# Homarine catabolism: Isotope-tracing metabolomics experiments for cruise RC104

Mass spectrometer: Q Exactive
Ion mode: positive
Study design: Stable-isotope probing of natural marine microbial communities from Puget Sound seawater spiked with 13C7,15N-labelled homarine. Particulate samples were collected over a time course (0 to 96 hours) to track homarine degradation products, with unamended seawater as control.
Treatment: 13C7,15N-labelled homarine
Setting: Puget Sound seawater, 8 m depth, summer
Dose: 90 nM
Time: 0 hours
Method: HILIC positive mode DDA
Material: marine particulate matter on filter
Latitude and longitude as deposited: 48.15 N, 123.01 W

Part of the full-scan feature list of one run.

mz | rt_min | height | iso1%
503.051 | 10.34 | 2.6e4 | -
134.936 | 10.34 | 2.0e4 | -
200.001 | 10.34 | 1.9e4 | -
603.065 | 10.34 | 1.8e4 | -
220.961 | 10.34 | 1.7e4 | -
198.128 | 10.34 | 1.4e4 | -
339.048 | 10.37 | 4.4e4 | -
128.687 | 10.37 | 3.7e4 | -
135.020 | 10.37 | 3.6e4 | -
95.049 | 10.37 | 2.8e4 | -
88.040 | 10.37 | 2.7e4 | -
215.089 | 10.37 | 2.1e4 | -
358.510 | 10.37 | 1.6e4 | -
197.004 | 10.37 | 1.3e4 | -
274.274 | 10.37 | 1.3e4 | -
91.042 | 10.37 | 1.2e4 | -
129.446 | 10.39 | 3.6e4 | -
609.057 | 10.39 | 3.1e4 | -
84.058 | 10.39 | 2.9e4 | -
714.563 | 10.39 | 2.7e4 | -
71.038 | 10.39 | 2.3e4 | -
130.980 | 10.39 | 1.9e4 | -
741.097 | 10.39 | 1.8e4 | -
187.144 | 10.39 | 1.6e4 | -
310.550 | 10.41 | 2.5e4 | -
552.559 | 10.41 | 2.4e4 | -
312.547 | 10.41 | 2.4e4 | -
870.078 | 10.41 | 2.1e4 | -
213.981 | 10.41 | 2.0e4 | -
164.136 | 10.41 | 1.6e4 | -
878.066 | 10.41 | 1.6e4 | -
344.041 | 10.43 | 3.3e4 | -
236.986 | 10.43 | 3.0e4 | -
288.933 | 10.43 | 3.0e4 | -
604.064 | 10.43 | 2.8e4 | -
495.063 | 10.43 | 2.2e4 | -
222.116 | 10.43 | 1.8e4 | -
819.072 | 10.43 | 1.7e4 | -
364.551 | 10.43 | 1.5e4 | -
242.987 | 10.43 | 1.4e4 | -
392.051 | 10.43 | 1.4e4 | -
218.964 | 10.43 | 1.0e4 | -
497.059 | 10.45 | 4.7e4 | -
876.070 | 10.45 | 4.2e4 | -
395.047 | 10.45 | 3.9e4 | -
419.552 | 10.45 | 3.1e4 | -
389.056 | 10.45 | 2.7e4 | -
337.051 | 10.45 | 1.7e4 | -
715.562 | 10.45 | 1.6e4 | -
743.094 | 10.45 | 1.4e4 | -
739.100 | 10.45 | 1.3e4 | -
133.063 | 10.45 | 1.3e4 | -
216.094 | 10.45 | 1.3e4 | -
234.041 | 10.45 | 1.2e4 | -
129.056 | 10.47 | 3.4e4 | -
821.068 | 10.47 | 1.6e4 | -
558.051 | 10.47 | 1.5e4 | -
313.545 | 10.47 | 1.1e4 | -
197.010 | 10.49 | 3.4e4 | -
445.055 | 10.49 | 2.8e4 | -
167.958 | 10.49 | 2.1e4 | -
158.117 | 10.49 | 1.5e4 | -
86.097 | 10.49 | 9.9e3 | -
501.053 | 10.51 | 4.7e4 | -
115.059 | 10.51 | 3.0e4 | -
105.090 | 10.51 | 2.1e4 | -
241.154 | 10.51 | 1.9e4 | -
232.202 | 10.51 | 1.7e4 | -
185.128 | 10.51 | 1.1e4 | -
260.987 | 10.53 | 1.8e4 | -
551.560 | 10.53 | 1.7e4 | -
599.021 | 10.53 | 1.5e4 | -
80.050 | 10.53 | 1.3e4 | -
104.037 | 10.53 | 1.3e4 | -
557.052 | 10.56 | 2.9e4 | -
95.050 | 10.56 | 2.7e4 | -
662.060 | 10.56 | 2.2e4 | -
300.165 | 10.56 | 2.1e4 | -
151.042 | 10.58 | 3.3e4 | -
199.014 | 10.58 | 2.9e4 | -
417.554 | 10.58 | 2.0e4 | -
97.029 | 10.58 | 1.4e4 | -
869.080 | 10.58 | 1.3e4 | -
360.507 | 10.58 | 1.2e4 | -
93.055 | 10.58 | 1.1e4 | -
143.064 | 10.58 | 1.0e4 | -
214.064 | 10.60 | 1.9e4 | -
151.131 | 10.60 | 1.6e4 | -
175.123 | 10.60 | 1.0e4 | -
165.147 | 10.60 | 9.8e3 | -
84.058 | 10.62 | 2.3e4 | -
182.987 | 10.62 | 1.9e4 | -
117.066 | 10.62 | 1.1e4 | -
88.113 | 10.62 | 9.7e3 | -
98.060 | 10.65 | 3.6e4 | -
255.107 | 10.65 | 3.5e4 | -
223.954 | 10.65 | 1.9e4 | -
195.013 | 10.67 | 4.2e4 | -
232.044 | 10.67 | 1.8e4 | -
212.020 | 10.67 | 1.8e4 | -
330.137 | 10.67 | 1.2e4 | -
187.144 | 10.67 | 1.1e4 | -
117.955 | 10.69 | 2.8e4 | -
289.041 | 10.69 | 2.0e4 | -
202.107 | 10.69 | 1.5e4 | -
89.108 | 10.69 | 1.0e4 | -
182.970 | 10.71 | 3.1e4 | -
129.102 | 10.71 | 2.6e4 | -
409.014 | 10.71 | 1.1e4 | -
163.011 | 10.71 | 1.0e4 | -
602.017 | 10.71 | 9.9e3 | -
159.030 | 10.71 | 9.6e3 | -
174.988 | 10.74 | 3.6e4 | -
176.991 | 10.74 | 1.9e4 | -
90.526 | 10.74 | 1.5e4 | -
196.144 | 10.74 | 1.5e4 | -
159.936 | 10.74 | 1.1e4 | -
274.274 | 10.74 | 9.7e3 | -
188.128 | 10.74 | 7.8e3 | -
166.053 | 10.76 | 4.6e4 | -
184.967 | 10.76 | 3.3e4 | -
124.006 | 10.76 | 2.4e4 | -
160.020 | 10.76 | 1.2e4 | -
95.049 | 10.78 | 2.8e4 | -
185.987 | 10.78 | 1.8e4 | -
123.049 | 10.78 | 1.8e4 | -
91.543 | 10.78 | 1.1e4 | -
279.950 | 10.80 | 1.4e4 | -
183.030 | 10.80 | 1.3e4 | -
256.263 | 10.80 | 9.5e3 | -
198.128 | 10.80 | 9.1e3 | -
263.932 | 10.82 | 2.4e4 | -
147.076 | 10.82 | 2.3e4 | -
86.080 | 10.82 | 2.3e4 | -
84.058 | 10.85 | 1.8e4 | -
760.028 | 10.85 | 1.4e4 | -
187.978 | 10.85 | 1.1e4 | -
128.118 | 10.85 | 9.0e3 | -
217.107 | 10.85 | 7.9e3 | -
159.149 | 10.87 | 2.3e4 | -
173.991 | 10.87 | 1.9e4 | -
290.142 | 10.87 | 1.7e4 | -
186.971 | 10.87 | 1.6e4 | -
93.022 | 10.87 | 1.4e4 | -
186.964 | 10.87 | 1.2e4 | -
173.059 | 10.87 | 9.9e3 | -
201.044 | 10.87 | 7.6e3 | -
106.042 | 10.89 | 2.1e4 | -
98.985 | 10.89 | 1.8e4 | -
234.989 | 10.89 | 1.6e4 | -
143.154 | 10.89 | 1.6e4 | -
217.007 | 10.89 | 1.1e4 | -
218.964 | 10.89 | 1.0e4 | -
162.015 | 10.89 | 9.9e3 | -
201.123 | 10.89 | 9.4e3 | -
146.010 | 10.89 | 9.3e3 | -
552.558 | 10.89 | 8.3e3 | -
184.984 | 10.91 | 1.8e4 | -
254.901 | 10.91 | 1.2e4 | -
366.498 | 10.91 | 9.8e3 | -
83.056 | 10.91 | 8.7e3 | -
151.083 | 10.91 | 8.3e3 | -
95.050 | 10.93 | 2.6e4 | -
215.089 | 10.93 | 2.0e4 | -
295.927 | 10.93 | 1.9e4 | -
99.056 | 10.93 | 1.2e4 | -
307.904 | 10.93 | 1.0e4 | -
160.977 | 10.93 | 9.4e3 | -
293.924 | 10.95 | 3.2e4 | -
189.123 | 10.95 | 2.0e4 | -
133.968 | 10.95 | 1.4e4 | -
275.135 | 10.95 | 1.0e4 | -
242.051 | 10.95 | 8.9e3 | -
94.040 | 10.95 | 7.4e3 | -
198.965 | 10.98 | 3.6e4 | -
299.909 | 10.98 | 2.4e4 | -
104.074 | 10.98 | 1.7e4 | -
367.497 | 10.98 | 9.1e3 | -
168.090 | 11.00 | 3.7e4 | -
252.904 | 11.00 | 2.5e4 | -
305.900 | 11.00 | 1.8e4 | -
305.907 | 11.00 | 1.5e4 | -
199.007 | 11.00 | 1.3e4 | -
97.040 | 11.00 | 9.9e3 | -
175.123 | 11.00 | 9.8e3 | -
167.093 | 11.02 | 3.6e4 | -
112.076 | 11.02 | 3.0e4 | -
168.096 | 11.02 | 2.2e4 | -
157.938 | 11.02 | 1.3e4 | -
144.007 | 11.02 | 1.2e4 | -
275.909 | 11.02 | 1.2e4 | -
202.003 | 11.02 | 1.2e4 | -
266.930 | 11.02 | 1.1e4 | -
293.930 | 11.04 | 3.8e4 | -
174.087 | 11.04 | 2.9e4 | -
95.049 | 11.04 | 2.5e4 | -
181.108 | 11.04 | 2.4e4 | -
253.141 | 11.04 | 2.1e4 | -
313.882 | 11.04 | 2.1e4 | -
115.060 | 11.04 | 2.0e4 | -
236.926 | 11.04 | 1.5e4 | -
153.986 | 11.04 | 1.1e4 | -
128.071 | 11.04 | 9.9e3 | -
142.004 | 11.04 | 9.5e3 | -
115.557 | 11.07 | 3.4e4 | -
175.108 | 11.07 | 2.9e4 | -
161.092 | 11.07 | 1.9e4 | -
302.907 | 11.07 | 1.3e4 | -
203.043 | 11.07 | 1.1e4 | -
201.011 | 11.07 | 1.0e4 | -
392.287 | 11.07 | 9.6e3 | -
381.855 | 11.07 | 7.5e3 | -
303.903 | 11.09 | 3.1e4 | -
275.956 | 11.09 | 2.9e4 | -
267.926 | 11.09 | 2.4e4 | -
385.849 | 11.09 | 2.2e4 | -
383.852 | 11.09 | 2.1e4 | -
278.140 | 11.09 | 2.0e4 | -
260.987 | 11.09 | 1.5e4 | -
215.088 | 11.09 | 1.4e4 | -
279.903 | 11.09 | 1.3e4 | -
142.048 | 11.09 | 1.1e4 | -
343.295 | 11.09 | 8.8e3 | -
135.102 | 11.09 | 8.4e3 | -
397.826 | 11.09 | 7.6e3 | -
100.040 | 11.09 | 7.5e3 | -
265.929 | 11.11 | 3.9e4 | -
301.906 | 11.11 | 3.5e4 | -
123.049 | 11.11 | 3.2e4 | -
160.018 | 11.11 | 2.9e4 | -
315.880 | 11.11 | 2.5e4 | -
202.041 | 11.11 | 2.2e4 | -
277.906 | 11.11 | 1.8e4 | -
317.877 | 11.11 | 1.3e4 | -
223.096 | 11.11 | 1.2e4 | -
200.962 | 11.13 | 3.6e4 | -
144.004 | 11.13 | 2.9e4 | -
250.906 | 11.13 | 2.4e4 | -
387.846 | 11.13 | 1.2e4 | -
401.827 | 11.13 | 1.2e4 | -
356.117 | 11.13 | 1.1e4 | -
162.015 | 11.13 | 1.1e4 | -
462.806 | 11.13 | 1.1e4 | -
173.092 | 11.13 | 7.3e3 | -
191.102 | 11.16 | 3.8e4 | -
145.001 | 11.16 | 3.5e4 | -
117.991 | 11.16 | 1.7e4 | -
234.973 | 11.16 | 1.5e4 | -
244.202 | 11.16 | 1.1e4 | -
65.027 | 11.16 | 1.0e4 | -
399.829 | 11.16 | 9.5e3 | -
277.953 | 11.18 | 3.3e4 | -
294.885 | 11.18 | 2.8e4 | -
260.953 | 11.18 | 1.6e4 | -
250.128 | 11.18 | 1.6e4 | -
160.097 | 11.18 | 1.5e4 | -
236.971 | 11.18 | 1.4e4 | -
162.128 | 11.18 | 1.1e4 | -
236.074 | 11.18 | 1.0e4 | -
310.862 | 11.18 | 9.4e3 | -
95.050 | 11.20 | 3.2e4 | -
216.963 | 11.20 | 3.2e4 | -
99.980 | 11.20 | 2.8e4 | -
258.990 | 11.20 | 2.1e4 | -
296.882 | 11.20 | 2.0e4 | -
261.984 | 11.20 | 1.7e4 | -
217.007 | 11.20 | 1.7e4 | -
192.087 | 11.20 | 1.3e4 | -
254.901 | 11.20 | 1.2e4 | -
158.081 | 11.20 | 1.2e4 | -
219.005 | 11.20 | 1.1e4 | -
220.957 | 11.20 | 1.0e4 | -
82.053 | 11.20 | 8.7e3 | -
217.118 | 11.22 | 4.1e4 | -
286.976 | 11.22 | 3.4e4 | -
274.953 | 11.22 | 1.8e4 | -
234.938 | 11.22 | 1.6e4 | -
102.055 | 11.22 | 1.5e4 | -
354.088 | 11.22 | 1.3e4 | -
180.999 | 11.22 | 1.3e4 | -
173.948 | 11.22 | 9.8e3 | -
199.998 | 11.24 | 4.3e4 | -
242.987 | 11.24 | 4.3e4 | -
256.987 | 11.24 | 2.8e4 | -
258.985 | 11.24 | 2.6e4 | -
288.974 | 11.24 | 2.3e4 | -
244.984 | 11.24 | 2.3e4 | -
232.940 | 11.24 | 2.0e4 | -
262.950 | 11.24 | 1.6e4 | -
217.107 | 11.24 | 1.0e4 | -
94.052 | 11.24 | 9.4e3 | -
216.972 | 11.27 | 3.0e4 | -
143.045 | 11.27 | 3.0e4 | -
139.972 | 11.27 | 1.4e4 | -
99.044 | 11.27 | 1.2e4 | -
103.087 | 11.27 | 9.7e3 | -
153.090 | 11.29 | 4.2e4 | -
146.081 | 11.29 | 2.1e4 | -
209.052 | 11.29 | 1.2e4 | -
83.056 | 11.29 | 9.6e3 | -
208.074 | 11.29 | 8.7e3 | -
246.110 | 11.31 | 3.6e4 | -
73.077 | 11.31 | 3.5e4 | -
220.118 | 11.31 | 3.2e4 | -
123.394 | 11.31 | 2.6e4 | -
453.973 | 11.31 | 1.9e4 | -
164.611 | 11.31 | 1.6e4 | -
186.100 | 11.31 | 1.3e4 | -
131.082 | 11.31 | 1.0e4 | -
123.112 | 11.31 | 9.2e3 | -
358.201 | 11.31 | 8.8e3 | -
180.073 | 11.33 | 4.6e4 | -
156.991 | 11.33 | 4.4e4 | -
271.008 | 11.33 | 4.2e4 | -
221.023 | 11.33 | 4.0e4 | -
67.042 | 11.33 | 3.2e4 | -
122.688 | 11.33 | 2.8e4 | -
181.048 | 11.33 | 2.7e4 | -
218.139 | 11.33 | 1.7e4 | -
203.139 | 11.33 | 1.6e4 | -
163.524 | 11.33 | 1.5e4 | -
626.909 | 11.33 | 1.3e4 | -
104.037 | 11.33 | 1.3e4 | -
212.074 | 11.33 | 1.2e4 | -
456.957 | 11.33 | 9.5e3 | -
206.102 | 11.35 | 4.4e4 | -
207.073 | 11.35 | 4.3e4 | -
165.051 | 11.35 | 2.5e4 | -
230.090 | 11.35 | 1.6e4 | -
192.062 | 11.35 | 1.6e4 | -
394.006 | 11.35 | 1.5e4 | -
242.115 | 11.35 | 1.4e4 | -
172.152 | 11.35 | 1.3e4 | -
309.991 | 11.35 | 8.0e3 | -
88.022 | 11.35 | 7.3e3 | -
175.071 | 11.37 | 2.8e4 | -
74.033 | 11.37 | 1.8e4 | -
190.118 | 11.37 | 1.7e4 | -
418.951 | 11.37 | 1.0e4 | -
101.053 | 11.37 | 1.0e4 | -
256.263 | 11.37 | 9.0e3 | -
257.153 | 11.40 | 1.6e4 | -
138.055 | 11.40 | 1.3e4 | -
246.022 | 11.40 | 1.1e4 | -
142.002 | 11.42 | 3.2e4 | -
105.045 | 11.42 | 2.3e4 | -
315.999 | 11.42 | 1.8e4 | -
215.089 | 11.42 | 1.7e4 | -
500.948 | 11.42 | 1.3e4 | -
113.071 | 11.42 | 1.2e4 | -
89.080 | 11.42 | 1.2e4 | -
146.137 | 11.42 | 1.2e4 | -
303.118 | 11.44 | 4.2e4 | -
73.065 | 11.44 | 2.9e4 | -
184.045 | 11.44 | 2.3e4 | -
223.096 | 11.44 | 1.5e4 | -
343.295 | 11.44 | 1.5e4 | -
259.008 | 11.44 | 1.5e4 | -
117.066 | 11.44 | 1.4e4 | -
100.040 | 11.44 | 1.3e4 | -
379.096 | 11.44 | 1.0e4 | -
235.104 | 11.44 | 9.5e3 | -
313.143 | 11.44 | 9.4e3 | -
164.028 | 11.44 | 8.0e3 | -
194.077 | 11.46 | 4.7e4 | -
60.058 | 11.46 | 4.1e4 | -
321.106 | 11.46 | 3.5e4 | -
439.994 | 11.46 | 2.7e4 | -
396.394 | 11.46 | 1.7e4 | -
152.038 | 11.46 | 1.7e4 | -
288.035 | 11.46 | 1.6e4 | -
137.056 | 11.46 | 1.5e4 | -
252.068 | 11.46 | 1.3e4 | -
184.074 | 11.46 | 1.3e4 | -
215.145 | 11.46 | 1.1e4 | -
160.073 | 11.46 | 1.1e4 | -
216.005 | 11.46 | 9.1e3 | -
133.063 | 11.46 | 7.4e3 | -
185.026 | 11.48 | 3.0e4 | -
224.036 | 11.48 | 3.0e4 | -
352.980 | 11.48 | 2.7e4 | -
189.018 | 11.48 | 2.1e4 | -
225.207 | 11.48 | 2.1e4 | -
125.047 | 11.48 | 1.7e4 | -
499.951 | 11.48 | 1.5e4 | -
148.043 | 11.48 | 1.5e4 | -
133.074 | 11.48 | 1.3e4 | -
165.147 | 11.48 | 1.2e4 | -
275.091 | 11.48 | 1.1e4 | -
217.107 | 11.48 | 1.1e4 | -
123.025 | 11.48 | 1.0e4 | -
234.069 | 11.51 | 1.7e4 | -
137.980 | 11.51 | 1.4e4 | -
101.035 | 11.51 | 9.9e3 | -
230.248 | 11.51 | 9.6e3 | -
200.045 | 11.51 | 9.3e3 | -
95.546 | 11.53 | 3.6e4 | -
279.001 | 11.53 | 2.7e4 | -
142.048 | 11.53 | 2.5e4 | -
144.052 | 11.53 | 2.1e4 | -
